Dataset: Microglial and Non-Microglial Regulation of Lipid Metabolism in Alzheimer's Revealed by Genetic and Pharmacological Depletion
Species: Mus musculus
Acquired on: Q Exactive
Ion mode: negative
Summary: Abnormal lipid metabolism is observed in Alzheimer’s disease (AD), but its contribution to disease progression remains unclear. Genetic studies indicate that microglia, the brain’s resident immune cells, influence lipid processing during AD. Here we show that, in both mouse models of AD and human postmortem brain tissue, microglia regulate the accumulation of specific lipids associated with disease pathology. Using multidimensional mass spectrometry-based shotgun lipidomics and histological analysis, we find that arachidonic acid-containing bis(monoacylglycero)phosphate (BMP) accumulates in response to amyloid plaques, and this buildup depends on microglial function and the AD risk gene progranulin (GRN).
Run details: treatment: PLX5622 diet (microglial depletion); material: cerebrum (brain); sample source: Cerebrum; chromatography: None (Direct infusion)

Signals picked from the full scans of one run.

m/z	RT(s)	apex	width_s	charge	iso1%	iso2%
983.844	50	2.5e4	4	-	-	-
891.593	50	2.4e4	4	-	-	-
691.525	51	3.5e4	9	-	-	-
604.324	51	3.3e4	11	-	-	-
681.471	51	3.2e4	22	-	-	-
567.272	51	2.5e4	7	-	-	-
973.548	51	3.7e4	10	-	-	-
692.940	51	3.5e4	12	-	-	-
944.541	51	3.3e4	10	-	-	-
787.394	51	3.3e4	5	-	-	-
733.413	51	3.1e4	8	-	-	-
807.977	51	3.0e4	3	-	-	-
869.551	51	2.7e4	3	-	-	-
723.454	51	2.5e4	5	-	-	-
892.927	52	3.4e4	14	-	-	-
745.555	52	3.4e4	13	-	-	-
840.528	52	2.9e4	4	-	-	-
686.518	52	3.7e4	8	-	-	-
917.536	52	3.1e4	6	-	-	-
759.498	52	2.8e4	3	-	-	-
719.398	52	2.6e4	7	-	-	-
605.369	52	2.5e4	4	-	-	-
835.583	53	3.7e4	10	-	-	-
693.964	53	3.3e4	3	-	-	-
649.406	53	3.1e4	11	-	-	-
844.560	53	2.8e4	11	-	-	-
756.588	53	2.7e4	3	-	-	-
690.386	53	2.7e4	10	-	-	-
618.329	54	3.1e4	11	-	-	-
770.529	54	2.6e4	7	-	-	-
601.514	54	2.4e4	5	-	-	-
795.475	54	3.5e4	24	-	-	-
872.535	54	2.8e4	3	-	-	-
898.504	54	2.8e4	12	-	-	-
802.514	54	2.8e4	6	-	-	-
711.530	55	3.8e4	3	-	-	-
742.384	55	3.8e4	10	-	-	-
885.592	55	3.6e4	7	-	-	-
696.478	55	3.1e4	9	-	-	-
842.930	55	2.7e4	4	-	-	-
642.943	56	3.8e4	7	-	-	-
823.559	56	2.0e4	4	-	-	-
722.512	57	3.8e4	4	-	-	-
792.934	57	3.8e4	4	-	-	-
617.369	57	3.7e4	3	-	-	-
868.947	57	2.5e4	4	-	-	-
693.982	57	3.5e4	6	-	-	-
595.385	58	2.5e4	3	-	-	-
732.433	58	2.2e4	4	-	-	-
834.263	58	2.1e4	7	-	-	-
724.430	58	2.0e4	7	-	-	-
797.990	58	3.9e4	5	-	-	-
654.288	58	3.7e4	13	-	-	-
621.420	58	3.3e4	9	-	-	-
593.285	58	2.8e4	10	-	-	-
737.441	58	2.6e4	5	-	-	-
751.525	58	2.5e4	13	-	-	-
795.529	58	2.4e4	5	-	-	-
759.498	58	2.3e4	7	-	-	-
906.522	58	2.2e4	6	-	-	-
598.494	60	3.0e4	4	-	-	-
913.527	60	2.5e4	7	-	-	-
721.962	60	3.8e4	4	-	-	-
770.468	60	3.4e4	7	-	-	-
713.546	60	2.5e4	6	-	-	-
828.574	60	2.1e4	6	-	-	-
633.331	61	3.3e4	5	-	-	-
831.592	62	3.5e4	8	-	-	-
587.501	62	3.3e4	10	-	-	-
760.945	62	3.3e4	13	-	-	-
859.470	62	3.2e4	10	-	-	-
918.831	62	3.1e4	3	-	-	-
795.570	62	3.0e4	7	-	-	-
834.787	62	2.8e4	8	-	-	-
905.515	62	2.7e4	5	-	-	-
691.526	62	2.6e4	5	-	-	-
811.566	62	2.5e4	6	-	-	-
721.479	62	2.4e4	5	-	-	-
917.536	62	2.2e4	3	-	-	-
719.397	62	2.2e4	4	-	-	-
804.565	62	2.0e4	4	-	-	-
864.614	63	3.6e4	12	-	-	-
869.551	63	3.5e4	10	-	-	-
629.871	63	3.3e4	8	-	-	-
770.528	63	3.0e4	4	-	-	-
916.652	63	2.6e4	4	-	-	-
902.544	63	2.4e4	7	-	-	-
758.386	63	2.7e4	9	-	-	-
571.289	64	2.1e4	3	-	-	-
976.927	65	3.2e4	11	-	-	-
671.463	65	2.6e4	3	-	-	-
700.985	65	2.6e4	5	-	-	-
737.441	65	2.9e4	4	-	-	-
666.343	65	2.8e4	14	-	-	-
840.529	65	2.8e4	2	-	-	-
769.532	65	2.4e4	3	-	-	-
723.454	65	1.8e4	4	-	-	-
789.475	66	3.1e4	15	-	-	-
770.970	66	2.5e4	4	-	-	-
857.607	66	2.0e4	5	-	-	-
745.499	68	1.8e4	2	-	-	-
776.940	69	2.8e4	3	-	-	-
750.479	69	2.5e4	8	-	-	-
740.382	69	2.7e4	14	-	-	-
733.413	69	2.4e4	6	-	-	-
693.736	70	3.0e4	3	-	-	-
872.534	70	3.3e4	8	-	-	-
719.398	70	2.4e4	7	-	-	-
958.918	71	3.6e4	7	-	-	-
605.369	71	3.5e4	7	-	-	-
871.623	71	3.2e4	5	-	-	-
770.529	71	3.1e4	7	-	-	-
918.831	71	2.4e4	5	-	-	-
760.545	71	2.4e4	4	-	-	-
571.289	71	2.2e4	13	-	-	-
692.412	71	2.1e4	8	-	-	-
585.486	71	3.7e4	4	-	-	-
787.394	71	3.0e4	3	-	-	-
817.500	71	2.9e4	9	-	-	-
576.952	72	2.9e4	10	-	-	-
840.528	72	2.8e4	9	-	-	-
701.993	72	2.1e4	5	-	-	-
553.278	72	3.7e4	4	-	-	-
835.583	72	3.7e4	12	-	-	-
727.525	72	3.5e4	6	-	-	-
792.934	72	3.4e4	8	-	-	-
644.385	72	3.4e4	14	-	-	-
868.947	72	3.2e4	13	-	-	-
944.540	72	2.8e4	9	-	-	-
660.952	72	2.6e4	6	-	-	-
904.945	72	2.6e4	9	-	-	-
617.330	72	2.5e4	4	-	-	-
833.880	72	2.4e4	3	-	-	-
680.361	72	2.3e4	11	-	-	-
696.478	73	3.4e4	5	-	-	-
825.452	73	3.2e4	13	-	-	-
659.944	73	3.0e4	15	-	-	-
772.546	73	2.3e4	7	-	-	-
733.413	73	3.4e4	7	-	-	-
912.564	73	3.2e4	3	-	-	-
717.524	73	2.5e4	6	-	-	-
591.377	73	2.4e4	8	-	-	-
808.567	73	1.9e4	3	-	-	-
729.454	74	2.6e4	9	-	-	-
592.361	75	3.5e4	4	-	-	-
796.542	75	2.8e4	9	-	-	-
828.574	75	2.6e4	7	-	-	-
816.529	76	3.8e4	15	-	-	-
908.923	76	2.4e4	5	-	-	-
598.494	76	2.8e4	5	-	-	-
957.785	77	3.4e4	4	-	-	-
973.548	77	3.8e4	9	-	-	-
584.416	77	3.8e4	5	-	-	-
689.392	77	3.7e4	3	-	-	-
696.478	77	3.6e4	7	-	-	-
795.570	77	3.0e4	9	-	-	-
633.330	77	2.6e4	12	-	-	-
759.463	78	3.6e4	7	-	-	-
916.652	78	3.5e4	17	-	-	-
775.933	78	3.4e4	7	-	-	-
613.300	78	3.3e4	18	-	-	-
927.934	78	3.2e4	6	-	-	-
976.927	78	3.1e4	10	-	-	-
737.441	78	3.0e4	8	-	-	-
823.560	78	2.7e4	5	-	-	-
618.879	78	2.7e4	7	-	-	-
693.833	79	3.6e4	6	-	-	-
787.394	79	3.3e4	6	-	-	-
604.324	79	3.2e4	16	-	-	-
576.952	79	2.9e4	5	-	-	-
618.329	79	2.5e4	10	-	-	-
917.536	79	2.1e4	7	-	-	-
691.525	79	2.9e4	13	-	-	-
773.550	79	2.1e4	5	-	-	-
750.479	80	3.2e4	15	-	-	-
564.341	80	2.4e4	4	-	-	-
740.383	81	3.4e4	4	-	-	-
785.514	81	3.4e4	5	-	-	-
808.481	81	3.2e4	4	-	-	-
966.850	81	3.2e4	4	-	-	-
701.491	81	1.9e4	4	-	-	-
720.857	81	2.8e4	16	-	-	-
858.619	82	3.6e4	19	-	-	-
714.469	82	3.8e4	9	-	-	-
564.533	82	3.5e4	6	-	-	-
815.597	82	3.5e4	26	-	-	-
595.384	82	3.4e4	5	-	-	-
910.935	82	3.3e4	13	-	-	-
817.500	82	2.7e4	3	-	-	-
723.454	83	2.3e4	5	-	-	-
660.386	84	2.9e4	9	-	-	-
866.588	84	3.9e4	32	-	-	-
676.946	84	3.5e4	10	-	-	-
726.943	84	2.8e4	4	-	-	-
724.430	85	3.6e4	6	-	-	-
686.518	85	3.5e4	27	-	-	-
715.502	85	3.4e4	5	-	-	-
654.288	85	3.1e4	12	-	-	-
759.498	85	3.1e4	21	-	-	-
908.534	85	2.9e4	5	-	-	-
